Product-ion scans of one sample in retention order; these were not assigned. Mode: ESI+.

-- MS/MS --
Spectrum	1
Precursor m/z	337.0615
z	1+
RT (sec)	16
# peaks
80.9479(455)
82.9449(341)
90.9765(131)
96.9217(961)
98.9189(70)
132.0032(141)
140.0683(147)
162.0499(121)
164.0294(65)
164.9304(101)
175.0453(82)
203.0765(131)
204.0243(290)
221.0183(69)
247.0661(65)
279.0554(153)
280.0913(75)
337.0610(999)

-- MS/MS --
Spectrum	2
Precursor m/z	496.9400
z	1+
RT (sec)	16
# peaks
80.9479(218)
82.9449(71)
90.9765(31)
96.9217(131)
98.9188(130)
112.8957(190)
114.8931(95)
135.0029(59)
178.0265(30)
191.0404(46)
207.0143(45)
234.8939(38)
381.0220(101)
403.0074(999)
404.0104(85)
460.9661(225)
461.9709(30)
462.9620(47)

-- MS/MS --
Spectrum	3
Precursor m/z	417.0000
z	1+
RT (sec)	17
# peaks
62.9821(40)
96.9217(54)
112.8956(40)
114.8930(24)
199.9906(285)
255.0323(90)
269.0477(50)
323.0193(69)
337.0352(54)
353.0305(29)
359.0433(84)
381.0253(999)
382.0283(110)

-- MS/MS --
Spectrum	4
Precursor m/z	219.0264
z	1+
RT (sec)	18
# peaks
60.0811(32)
80.9479(107)
82.9449(802)
83.0218(27)
85.0284(270)
86.0317(25)
90.9765(302)
144.1019(999)
145.1053(85)
159.0503(72)
159.0651(39)
160.0344(113)
162.0499(642)
172.9521(67)
174.0219(27)
177.0609(110)
203.0539(65)
219.0264(53)

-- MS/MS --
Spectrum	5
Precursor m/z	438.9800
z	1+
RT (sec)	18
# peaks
62.9821(42)
80.9479(81)
82.9449(27)
96.9216(21)
112.8956(21)
135.0045(25)
154.9690(26)
164.9302(22)
199.9908(49)
207.0141(26)
255.0366(22)
381.0240(143)
402.9583(48)
403.0074(999)
404.0105(109)

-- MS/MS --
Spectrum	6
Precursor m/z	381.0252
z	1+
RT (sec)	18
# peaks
62.9820(84)
80.9479(189)
82.9449(133)
96.9217(44)
132.0031(31)
135.0029(83)
162.0498(49)
164.9299(162)
191.0404(54)
199.9907(458)
203.0526(999)
207.0143(56)
255.0322(159)
269.0475(54)
323.0193(123)
337.0351(89)
353.0302(30)
381.0252(790)

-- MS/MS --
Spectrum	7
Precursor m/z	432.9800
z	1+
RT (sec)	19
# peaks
80.9479(43)
112.8960(20)
135.0028(58)
204.0242(34)
215.9641(24)
315.0780(21)
337.0610(250)
359.0441(58)
375.0171(29)
396.9986(999)
398.0018(113)
398.9987(64)

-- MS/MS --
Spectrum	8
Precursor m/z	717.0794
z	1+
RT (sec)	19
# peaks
96.9227(87)
112.8969(240)
114.8933(104)
199.9907(297)
203.0556(95)
203.0797(168)
204.0273(114)
255.0359(90)
269.0475(231)
287.0623(84)
315.0791(999)
316.0826(104)
337.0642(181)
359.0432(518)
381.0250(766)
382.0281(108)
403.0072(335)
717.0817(149)

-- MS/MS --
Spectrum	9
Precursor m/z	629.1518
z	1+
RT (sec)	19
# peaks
203.0766(35)
204.0242(70)
247.0660(24)
279.0553(36)
315.0786(164)
316.0823(23)
337.0609(999)
338.0641(130)

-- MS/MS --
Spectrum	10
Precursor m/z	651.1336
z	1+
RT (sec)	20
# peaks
182.0421(25)
269.0478(64)
287.0579(26)
315.0788(999)
316.0822(137)
359.0432(486)
360.0466(62)

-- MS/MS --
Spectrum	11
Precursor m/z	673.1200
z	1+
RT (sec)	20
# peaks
132.0032(26)
182.0423(24)
199.9908(82)
203.0757(37)
204.0241(95)
221.0872(21)
247.0659(33)
255.0326(21)
279.0555(43)
315.0787(670)
316.0824(88)
337.0612(999)
338.0644(126)
359.0427(37)
381.0253(409)
382.0279(51)
673.1163(61)

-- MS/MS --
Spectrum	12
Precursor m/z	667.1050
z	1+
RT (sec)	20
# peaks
315.0786(554)
316.0822(66)
331.0529(168)
353.0331(32)
375.0150(999)
376.0179(136)
377.0159(60)

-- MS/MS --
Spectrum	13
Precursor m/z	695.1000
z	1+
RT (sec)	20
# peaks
138.0543(47)
176.0680(43)
199.9934(79)
204.0273(131)
269.0473(227)
279.0602(49)
287.0580(92)
301.0420(62)
315.0469(26)
315.0792(626)
316.0873(74)
337.0612(619)
338.0703(73)
353.0376(59)
359.0432(999)
360.0468(138)
403.0077(291)
695.0948(92)

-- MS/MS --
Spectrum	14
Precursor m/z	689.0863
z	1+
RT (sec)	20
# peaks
182.0443(25)
219.0534(23)
257.0780(38)
315.0267(31)
315.0786(999)
316.0819(117)
317.0888(21)
331.0511(59)
337.0611(89)
352.9734(28)
353.0350(923)
354.0384(122)
355.0350(68)
375.0216(25)
396.9977(285)
398.0020(43)

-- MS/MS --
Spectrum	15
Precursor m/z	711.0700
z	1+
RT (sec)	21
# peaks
176.0666(76)
203.0785(45)
204.0269(55)
226.0493(40)
240.9067(37)
295.9238(37)
315.0786(999)
316.0856(81)
316.1411(44)
331.0560(51)
337.0611(473)
353.0344(387)
354.0447(50)
359.0500(164)
375.0157(667)
376.0293(51)
403.0183(42)
418.9867(120)

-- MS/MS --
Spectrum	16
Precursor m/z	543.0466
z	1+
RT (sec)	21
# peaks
61.0125(28)
139.1855(32)
176.0656(385)
191.8033(38)
192.0419(61)
222.1964(33)
226.0473(35)
263.8601(30)
292.7216(32)
309.0410(46)
315.0787(232)
337.0670(134)
353.0289(811)
375.0123(999)
376.0227(152)
397.0027(161)
412.9729(115)
509.9482(34)

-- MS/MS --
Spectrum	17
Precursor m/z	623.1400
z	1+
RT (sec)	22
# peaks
176.0679(25)
199.0755(33)
201.0578(21)
225.0544(129)
243.0648(176)
244.0711(20)
261.0746(46)
269.0483(84)
287.0542(372)
288.0577(39)
305.0647(146)
306.0730(21)
315.0782(50)
330.9896(34)
331.0076(45)
331.0443(999)
332.0477(115)
349.0555(61)

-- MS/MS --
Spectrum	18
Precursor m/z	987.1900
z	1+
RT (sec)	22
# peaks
78.9443(65)
117.0255(61)
153.9322(68)
277.8932(63)
315.0792(999)
316.0854(80)
337.0668(280)
359.0429(484)
695.1043(112)
695.2255(78)

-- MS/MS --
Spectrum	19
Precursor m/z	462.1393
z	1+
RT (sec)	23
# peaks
176.0658(88)
199.0786(69)
225.0580(171)
226.0473(52)
243.0647(207)
248.0838(54)
261.0796(75)
269.0444(91)
287.0542(423)
288.0615(60)
305.0649(203)
315.0725(20)
331.0077(61)
331.0439(999)
332.0466(112)
349.0613(55)
359.0487(20)

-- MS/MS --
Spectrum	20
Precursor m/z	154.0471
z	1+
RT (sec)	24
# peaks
83.0493(26)
83.0604(29)
95.0603(66)
110.0713(999)
113.9637(44)
126.0547(20)
128.0706(21)
131.0108(33)
131.9742(24)
154.0496(474)

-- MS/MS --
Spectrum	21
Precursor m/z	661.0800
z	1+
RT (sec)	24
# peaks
276.1478(67)
315.0788(999)
316.0820(206)
316.1412(25)
317.0898(67)
369.0016(154)

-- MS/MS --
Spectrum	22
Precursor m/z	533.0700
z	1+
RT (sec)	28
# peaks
178.0560(51)
210.0518(89)
222.0433(320)
222.9553(42)
236.9715(41)
239.0122(115)
240.0579(188)
251.9831(110)
264.9870(457)
265.9945(48)
280.0151(104)
281.9932(40)
324.0005(999)
325.0090(135)
353.0327(91)
367.9923(250)
369.0060(133)
369.1120(447)

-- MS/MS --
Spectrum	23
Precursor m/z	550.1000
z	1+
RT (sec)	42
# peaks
112.0995(72)
146.0602(151)
159.0937(30)
188.0706(999)
189.0768(112)
205.0972(349)
206.1035(47)
249.0652(39)
302.0180(83)
346.0086(72)

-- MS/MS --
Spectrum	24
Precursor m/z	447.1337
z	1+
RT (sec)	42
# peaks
56.9657(28)
174.0239(29)
188.0709(138)
192.0352(32)
205.0999(31)
217.0653(166)
235.0781(34)
243.0469(29)
261.0283(42)
261.0542(999)
262.0613(128)
279.0644(263)
280.0708(32)
316.0641(37)
402.1158(38)
430.1112(67)
447.1403(96)

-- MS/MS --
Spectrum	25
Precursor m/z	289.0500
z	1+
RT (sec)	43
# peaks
56.9652(65)
84.9604(46)
174.0250(71)
192.0329(114)
206.0519(31)
215.0492(77)
217.0649(178)
222.0449(20)
233.0629(35)
235.0751(84)
243.0435(63)
261.0284(49)
261.0542(999)
262.0576(160)
267.8855(29)
279.0646(374)
280.0690(56)

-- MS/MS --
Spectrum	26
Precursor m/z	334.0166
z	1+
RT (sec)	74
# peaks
52.9562(46)
162.1035(65)
178.0204(231)
180.0351(110)
198.0461(69)
199.8878(56)
206.0155(120)
224.0269(999)
242.0371(112)
257.2900(61)
266.8065(72)
287.9900(925)
288.9945(92)
298.0460(66)
306.0016(299)

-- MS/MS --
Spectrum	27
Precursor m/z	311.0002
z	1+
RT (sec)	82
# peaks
57.0706(85)
105.0346(241)
178.0201(277)
180.0357(115)
196.0304(110)
198.0470(231)
206.0146(256)
210.0465(71)
220.9098(77)
224.0232(999)
225.0273(71)
242.0375(272)
254.0361(77)
269.9781(96)
287.9838(918)
288.9295(188)
288.9918(125)
305.9948(411)

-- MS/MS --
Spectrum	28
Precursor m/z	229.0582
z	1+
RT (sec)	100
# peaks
56.9656(45)
84.9605(56)
98.0983(48)
128.9526(183)
146.9629(79)
163.9419(149)
181.1003(999)
181.9530(49)
182.1032(88)
211.1302(477)
212.1295(54)

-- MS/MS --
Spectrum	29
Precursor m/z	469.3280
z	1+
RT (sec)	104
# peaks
100.0765(32)
102.0914(363)
168.1382(999)
169.1440(110)
281.0624(30)
317.9626(26)
469.3278(196)

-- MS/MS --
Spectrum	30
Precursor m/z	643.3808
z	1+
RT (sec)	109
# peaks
71.0308(30)
84.0814(80)
87.9172(37)
101.1094(36)
102.0912(999)
123.1183(176)
202.1096(42)
260.1165(162)
304.3724(42)
342.1978(52)
385.2731(50)

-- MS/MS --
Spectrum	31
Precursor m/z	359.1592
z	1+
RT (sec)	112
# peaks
62.0607(45)
102.0914(375)
106.0871(38)
123.1173(185)
146.1175(396)
151.0409(42)
159.0672(114)
236.1095(41)
254.1208(37)
264.1052(60)
266.1216(147)
267.1176(195)
282.1115(999)
283.1151(243)
285.1227(254)
296.1320(113)
310.1101(56)
324.1279(92)

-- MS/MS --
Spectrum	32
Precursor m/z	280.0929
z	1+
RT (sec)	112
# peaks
68.0497(24)
92.0493(163)
108.0443(288)
109.0477(36)
122.0713(41)
124.0870(597)
125.0907(75)
156.0113(457)
157.0148(74)
158.0066(50)
174.0219(23)
186.0329(22)
204.0438(999)
205.0468(172)
206.0388(116)
213.1134(76)
214.1167(25)
280.0931(266)

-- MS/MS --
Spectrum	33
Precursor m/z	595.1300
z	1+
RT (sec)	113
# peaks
135.9446(27)
138.9777(30)
198.0612(31)
262.3072(33)
270.0872(33)
279.1808(27)
313.6980(34)
317.0463(999)
318.0537(157)
319.0499(125)
384.3527(32)
485.3115(191)

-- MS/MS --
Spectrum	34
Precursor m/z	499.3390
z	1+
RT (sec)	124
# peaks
72.0415(24)
74.9982(24)
84.0818(32)
100.0755(283)
102.0913(819)
107.9830(27)
123.1182(32)
198.1488(999)
199.1383(35)
199.1552(136)
351.3807(34)
499.3397(306)

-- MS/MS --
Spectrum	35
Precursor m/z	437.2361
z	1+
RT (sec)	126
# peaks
63.0054(38)
120.0816(168)
126.8816(42)
170.9530(45)
226.0801(51)
437.2352(999)

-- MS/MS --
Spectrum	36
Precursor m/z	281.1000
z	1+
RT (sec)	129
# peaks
60.0811(999)
61.0844(33)
178.0413(23)
180.0209(671)
181.0243(66)
182.0178(124)
222.0314(817)
223.0346(122)
224.0282(172)

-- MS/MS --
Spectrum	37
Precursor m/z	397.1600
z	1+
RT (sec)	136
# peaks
86.0974(8)
130.8706(6)
164.9343(6)
211.8474(6)
235.2503(6)
242.0887(6)
283.3148(7)
361.1892(32)
397.1596(999)

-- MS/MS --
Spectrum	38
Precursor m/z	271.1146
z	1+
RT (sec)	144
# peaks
85.0290(5)
271.1145(999)

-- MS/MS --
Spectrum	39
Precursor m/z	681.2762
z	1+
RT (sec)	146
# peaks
101.0241(41)
102.0558(73)
110.0722(100)
152.0706(999)
224.1070(238)
266.1208(126)
267.1117(378)
268.1179(48)
284.1318(132)
285.1224(843)
286.1275(208)
299.1411(49)
301.1588(119)
348.1268(42)
383.1633(40)
411.1625(140)
429.1655(937)
430.1687(235)

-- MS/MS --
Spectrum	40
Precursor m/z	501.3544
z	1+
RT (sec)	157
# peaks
58.0657(21)
81.0705(39)
84.0813(23)
102.0913(999)
103.0952(41)
118.0869(39)
123.1184(117)
124.1134(28)
128.1084(22)
483.8025(24)
501.3539(371)

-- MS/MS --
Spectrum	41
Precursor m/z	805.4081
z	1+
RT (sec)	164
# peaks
60.0450(47)
86.0972(347)
130.0668(144)
159.0793(132)
159.0936(622)
160.0974(42)
170.0616(55)
173.1311(190)
184.0734(999)
216.1037(75)
228.1012(139)
246.1103(47)
288.1364(55)
299.1063(65)
316.1337(144)
341.1865(58)
385.1566(53)
657.0195(41)

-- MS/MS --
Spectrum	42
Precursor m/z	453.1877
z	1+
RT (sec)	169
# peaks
61.0585(27)
61.4568(28)
86.1702(33)
96.5188(36)
265.3667(39)
413.2717(56)
453.1854(999)

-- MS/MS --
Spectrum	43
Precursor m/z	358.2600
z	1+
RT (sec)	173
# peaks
81.0703(103)
102.0912(999)
123.1183(333)
269.2848(71)
273.0710(63)
335.0923(69)
341.1179(105)
358.2631(311)

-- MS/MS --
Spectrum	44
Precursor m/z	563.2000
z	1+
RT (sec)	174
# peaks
86.0976(74)
89.0606(351)
106.1401(57)
133.0875(134)
187.0695(57)
206.9341(62)
387.1906(68)
389.2336(87)
563.1970(999)

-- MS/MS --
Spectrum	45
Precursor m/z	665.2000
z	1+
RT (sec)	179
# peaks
323.0997(119)
333.0257(44)
333.0619(999)
334.0652(165)
355.0518(109)
355.1263(91)

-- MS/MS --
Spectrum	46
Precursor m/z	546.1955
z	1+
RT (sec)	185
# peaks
89.0601(93)
133.0872(87)
154.9333(137)
172.9428(573)
190.9556(384)
195.9612(351)
201.9715(73)
213.9717(295)
268.2655(77)
281.2295(107)
303.1367(75)
343.1618(97)
361.1740(123)
412.1735(90)
441.1254(999)
442.1311(159)
459.1360(965)
460.1479(164)

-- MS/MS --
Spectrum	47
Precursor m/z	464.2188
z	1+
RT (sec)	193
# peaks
54.9211(27)
64.0649(27)
108.0807(26)
112.0904(27)
166.9631(29)
185.1332(25)
203.0725(108)
253.1945(190)
269.1292(32)
271.2096(112)
288.1588(196)
297.0924(62)
297.1221(999)
298.1252(225)
314.9085(28)
397.0679(40)
447.2450(155)
464.2179(898)

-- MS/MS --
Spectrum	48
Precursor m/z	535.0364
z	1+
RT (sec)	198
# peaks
56.0135(27)
57.0342(33)
89.0602(37)
133.0869(46)
137.0201(33)
142.0701(65)
144.0861(155)
188.0772(999)
259.0052(34)
260.9826(40)
293.9620(180)
299.0651(38)
301.9849(177)
302.9934(781)
303.9951(146)
347.9734(117)
348.9756(395)

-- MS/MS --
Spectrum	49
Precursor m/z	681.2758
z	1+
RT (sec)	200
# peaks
54.9196(35)
56.9357(35)
96.9651(44)
138.9917(47)
151.9178(44)
152.0725(182)
167.0022(43)
172.0774(43)
184.0756(51)
205.0993(159)
299.1378(999)
300.1413(306)
411.1626(97)
429.1656(355)
430.1738(66)
547.8810(57)
625.5237(48)
650.4780(50)

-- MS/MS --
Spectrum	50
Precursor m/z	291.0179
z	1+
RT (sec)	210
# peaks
55.9348(205)
88.0398(35)
114.0562(81)
132.0655(474)
133.0648(999)
134.0698(110)
160.0603(948)
183.0110(134)
194.0051(96)
201.0241(36)
209.9965(132)
223.9786(40)
224.0168(118)
224.0397(66)
225.0463(104)
228.0115(93)
268.0023(419)
286.0120(135)

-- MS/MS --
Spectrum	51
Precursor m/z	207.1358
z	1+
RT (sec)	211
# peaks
84.9596(999)
102.9701(222)
115.9639(23)
120.9807(100)
125.9861(167)
143.9967(481)
162.0072(56)
167.0131(21)
191.0699(30)
203.9384(28)
207.1355(34)

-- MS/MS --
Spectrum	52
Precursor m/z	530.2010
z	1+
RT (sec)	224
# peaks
56.9656(37)
154.9320(117)
172.9427(446)
190.9533(358)
195.9587(297)
213.9692(254)
327.1627(69)
345.1733(92)
363.1837(77)
407.1193(137)
408.1235(39)
425.1302(344)
426.1329(89)
443.1409(999)
444.1441(261)
445.1388(70)
466.1561(36)
484.1668(33)

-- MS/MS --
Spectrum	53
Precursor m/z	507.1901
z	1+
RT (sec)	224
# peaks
115.9647(128)
121.0947(74)
121.1026(324)
154.9336(75)
172.9428(418)
190.9561(395)
195.9588(319)
199.1143(196)
213.9332(77)
213.9690(528)
270.1973(999)
325.1139(87)
327.1671(79)
345.1417(252)
425.1303(354)
426.1378(97)
443.1418(977)
444.1511(284)

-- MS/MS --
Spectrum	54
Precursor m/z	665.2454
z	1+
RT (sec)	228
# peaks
101.0234(129)
162.0570(132)
172.0754(157)
187.0869(145)
188.0706(602)
205.0972(297)
215.0813(144)
232.0838(154)
233.0915(465)
291.1019(131)
315.1009(874)
315.1380(999)
316.1046(186)
316.1415(190)
333.1076(289)
443.1440(316)
511.1984(216)
529.2072(133)

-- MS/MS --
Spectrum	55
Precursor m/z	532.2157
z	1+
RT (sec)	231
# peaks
56.9656(76)
89.0604(93)
136.9231(77)
154.9341(277)
172.9427(999)
190.9532(939)
195.9589(959)
213.9691(835)
347.1953(94)
365.2057(76)
409.1430(65)
427.1453(348)
428.1572(115)
445.1563(766)
446.1585(204)
468.1787(70)
486.1829(215)
487.1997(85)

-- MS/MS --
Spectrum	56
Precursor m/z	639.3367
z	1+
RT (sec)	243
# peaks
81.0703(33)
99.0449(44)
133.0870(35)
145.1028(36)
147.1185(105)
157.1027(25)
173.1351(97)
253.1711(47)
253.1945(999)
254.1976(243)
271.2047(426)
272.2126(131)
283.2457(25)
409.2812(73)
427.2936(77)
445.2970(26)
447.2384(212)
448.2471(78)

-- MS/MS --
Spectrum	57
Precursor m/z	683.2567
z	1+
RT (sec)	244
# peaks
172.0779(159)
187.0888(165)
188.0727(271)
190.0886(350)
215.0830(172)
231.1131(214)
271.1112(149)
299.1435(355)
300.1461(330)
315.1018(999)
315.1325(183)
316.1050(171)
317.1181(324)
333.1493(387)
511.2083(391)
512.2099(162)
529.2145(155)
587.2178(138)

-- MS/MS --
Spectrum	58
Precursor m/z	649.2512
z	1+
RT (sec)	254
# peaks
68.1020(57)
82.0655(76)
184.0751(88)
188.0738(61)
255.1141(119)
264.2682(999)
282.2807(65)
299.1429(298)
473.3315(73)
580.6771(58)

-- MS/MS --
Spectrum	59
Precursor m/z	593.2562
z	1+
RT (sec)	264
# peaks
124.0772(59)
180.1018(999)
184.0758(32)
229.9644(60)
303.1690(287)
305.1895(37)
344.1780(38)
428.2889(24)
454.2628(132)
455.2669(57)
472.2732(226)
473.2780(98)
490.2923(25)
552.2306(115)
553.2330(47)
570.2407(47)

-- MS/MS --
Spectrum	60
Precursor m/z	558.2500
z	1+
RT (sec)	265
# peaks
59.0319(24)
73.8983(31)
76.9851(30)
81.0707(38)
83.8808(22)
86.0971(41)
89.0605(37)
104.1070(260)
123.1180(32)
142.9386(999)
144.9358(36)
184.0736(304)
243.1791(27)
438.3074(148)
439.3087(45)

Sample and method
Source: Homo sapiens
Mass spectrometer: Q Exactive
Preparation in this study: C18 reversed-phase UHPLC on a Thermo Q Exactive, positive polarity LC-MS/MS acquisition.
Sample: method: C18 RP-UHPLC, positive mode, Q Exactive; material: blood plasma
Data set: ONR HumanStudy
